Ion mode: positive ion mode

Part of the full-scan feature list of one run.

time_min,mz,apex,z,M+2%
13.12,419.275,7.1e0,-,-
13.12,213.891,7.1e0,-,-
13.12,178.994,7.1e0,-,-
13.13,244.886,4.1e0,-,-
13.15,140.961,1.3e1,-,-
13.15,491.161,5.1e0,-,-
13.15,110.523,4.4e0,-,-
13.15,511.497,3.0e0,-,-
13.15,707.598,2.0e0,-,-
13.16,101.966,5.2e0,-,-
13.16,182.186,4.1e0,-,-
13.16,112.367,3.0e0,-,-
13.16,193.009,2.0e0,-,-
13.17,142.987,1.4e1,-,-
13.17,245.883,9.1e0,-,-
13.18,130.976,9.1e0,-,-
13.18,112.085,3.0e0,-,-
13.19,141.960,3.0e1,-,-
13.19,113.520,6.1e0,-,-
13.19,102.010,3.0e0,-,-
13.20,100.013,1.5e1,-,-
13.20,527.447,6.1e0,-,-
13.20,571.488,2.0e0,-,-
13.21,178.997,5.1e0,-,-
13.22,154.992,8.1e0,-,-
13.22,146.981,8.1e0,-,-
13.23,115.969,2.8e1,-,-
13.23,505.250,1.2e1,-,-
13.23,284.912,1.1e1,-,-
13.23,531.397,1.0e1,-,-
13.23,526.437,9.1e0,-,-
13.23,100.963,9.1e0,-,-
13.23,553.409,3.0e0,-,-
13.23,466.442,3.0e0,-,-
13.24,145.955,1.6e1,-,-
13.24,101.506,1.3e1,-,-
13.24,187.995,5.1e0,-,-
13.25,112.966,8.6e0,-,-
13.25,149.995,3.0e0,-,-
13.26,113.968,3.0e1,-,-
13.26,126.979,5.1e0,-,-
13.27,141.986,3.2e1,-,-
13.27,158.962,2.9e1,-,-
13.27,109.521,5.1e0,-,-
13.27,178.992,5.1e0,-,-
13.27,147.953,3.0e0,-,-
13.28,110.021,2.9e1,-,-
13.28,184.005,3.0e0,-,-
13.28,165.995,1.5e1,-,-
13.28,101.071,1.3e1,-,-
13.29,158.968,3.3e1,-,-
13.29,243.892,2.7e1,-,-
13.29,114.017,7.1e0,-,-
13.29,161.976,6.1e0,-,-
13.29,146.977,5.1e0,-,-
13.30,117.961,1.3e1,-,-
13.30,541.190,1.3e1,-,-
13.30,102.134,7.1e0,-,-
13.30,159.963,5.1e0,-,-
13.30,202.990,4.1e0,-,-
13.30,449.255,3.0e0,-,-
13.30,188.967,3.0e0,-,-
13.32,182.971,2.8e1,-,-
13.32,130.973,1.0e1,-,-
13.32,474.264,4.1e0,-,-
13.33,505.250,2.3e1,-,-
13.33,156.992,1.0e1,-,-
13.33,128.960,7.1e0,-,-
13.33,113.512,4.1e0,-,-
13.34,270.100,2.1e1,-,-
13.35,539.198,3.2e1,-,-
13.35,448.265,1.0e1,-,-
13.35,300.981,6.1e0,-,-
13.36,505.259,2.3e1,-,-
13.36,165.986,1.5e1,-,-
13.36,245.884,1.4e1,-,-
13.36,146.984,6.1e0,-,-
13.37,158.970,2.5e1,-,-
13.37,185.991,8.1e0,-,-
13.37,102.031,5.1e0,-,-
13.37,213.891,5.1e0,-,-
13.37,579.206,3.0e0,-,-
13.37,769.139,2.0e0,-,-
13.38,337.286,2.8e1,-,-
13.38,110.977,4.7e0,-,-
13.38,336.339,2.0e0,-,-
13.39,466.280,1.4e1,-,-
13.39,142.989,1.3e1,-,-
13.39,102.131,6.1e0,-,-
13.39,110.519,5.1e0,-,-
13.39,127.974,3.0e0,-,-
13.40,115.965,2.3e1,-,-
13.40,506.259,6.1e0,-,-
13.40,715.208,5.1e0,-,-
13.41,182.967,3.2e1,-,-
13.41,243.888,2.9e1,-,-
13.41,102.508,3.0e0,-,-
13.42,117.964,9.1e0,-,-
13.43,100.968,5.1e0,-,-
13.44,337.281,3.1e1,1,-
13.44,223.994,1.8e1,-,-
13.44,145.961,1.7e1,-,-
13.44,125.967,1.0e1,-,-
13.44,102.128,9.1e0,-,-
13.44,286.906,6.7e0,-,-
13.44,684.147,3.0e0,-,-
13.44,153.984,3.0e0,-,-
13.45,141.957,2.2e1,-,-
13.45,483.291,1.4e1,-,-
13.45,160.979,5.1e0,-,-
13.45,180.970,4.1e0,-,-
13.46,243.892,3.2e1,-,-
13.46,539.202,2.9e1,-,-
13.46,312.265,2.9e1,-,-
13.46,182.190,5.1e0,-,-
13.47,417.240,1.5e1,-,-
13.47,124.961,4.1e0,-,-
13.48,101.072,1.4e1,-,-
13.48,108.967,4.1e0,-,-
13.49,639.153,8.1e0,-,-
13.49,270.603,5.1e0,-,-
13.50,165.989,1.7e1,-,-
13.50,138.970,1.4e1,-,-
13.50,137.969,1.2e1,-,-
13.50,241.887,1.7e1,-,-
13.50,117.960,1.3e1,-,-
13.50,221.993,3.0e0,-,-
13.51,539.195,3.3e1,-,-
13.51,108.962,5.1e0,-,-
13.51,195.994,4.1e0,-,-
13.51,124.957,4.1e0,-,-
13.51,167.006,4.1e0,-,-
13.52,141.005,3.2e1,-,-
13.52,111.824,5.1e0,-,-
13.53,154.971,2.0e1,-,-
13.53,111.635,4.1e0,-,-
13.54,113.970,1.9e1,-,-
13.54,284.917,1.7e1,-,-
13.54,128.958,1.2e1,-,-
13.55,183.977,7.1e0,-,-
13.55,408.374,5.1e0,-,-
13.55,389.812,3.0e0,-,-
13.55,111.417,2.0e0,-,-
13.56,159.971,4.1e0,-,-
13.57,483.271,1.9e1,1,-
13.57,466.278,1.7e1,-,-
13.57,112.960,7.1e0,-,-
13.57,270.595,5.1e0,-,-
13.57,263.238,5.1e0,-,-
13.57,102.507,4.1e0,-,-
13.57,511.296,3.0e0,-,-
13.58,161.976,5.4e0,-,-
13.58,462.113,3.0e0,-,-
13.58,469.446,2.0e0,-,-
13.59,241.893,2.4e1,-,-
13.59,258.909,7.7e0,-,-
13.60,245.887,1.4e1,-,-
13.60,473.282,7.1e0,-,-
13.60,580.212,4.1e0,-,-
13.61,125.972,1.0e1,-,-
13.61,537.192,6.1e0,-,-
13.61,272.871,5.2e0,-,-
13.61,131.534,5.1e0,-,-
13.61,447.255,3.2e1,-,-
13.61,117.966,1.2e1,-,-
13.61,158.000,4.5e0,-,-
13.61,426.423,4.1e0,-,-
13.62,243.890,3.2e1,-,-
13.62,505.260,1.7e1,-,-
13.62,144.982,1.1e1,-,-
13.62,114.014,1.0e1,-,-
13.62,224.989,5.1e0,-,-
13.62,482.410,5.1e0,-,-
13.62,579.551,2.0e0,-,-
13.63,165.992,1.6e1,-,-
13.63,113.964,1.5e1,-,-
13.63,790.582,5.1e0,-,-
13.63,182.198,4.1e0,-,-
13.64,112.522,3.1e1,-,-
13.64,101.075,1.8e1,-,-
13.66,142.994,1.7e1,-,-
13.66,256.917,1.2e1,-,-
13.67,641.125,4.1e0,-,-
13.67,101.011,1.4e1,-,-
13.67,491.182,5.1e0,-,-
13.68,149.946,6.1e0,-,-
13.68,570.476,6.1e0,-,-
13.69,101.071,1.9e1,-,-
13.69,158.004,7.1e0,-,-
13.69,112.969,6.1e0,-,-
13.70,140.999,3.5e1,-,-
13.70,186.982,2.3e1,-,-
13.70,442.442,2.0e0,-,-
13.71,110.023,2.8e1,-,-
13.71,282.909,5.1e0,-,-
13.72,144.987,1.2e1,-,-
13.73,539.196,3.3e1,-,-
13.73,244.893,7.1e0,-,-
13.73,269.969,3.0e0,-,-
13.74,142.991,1.8e1,-,-
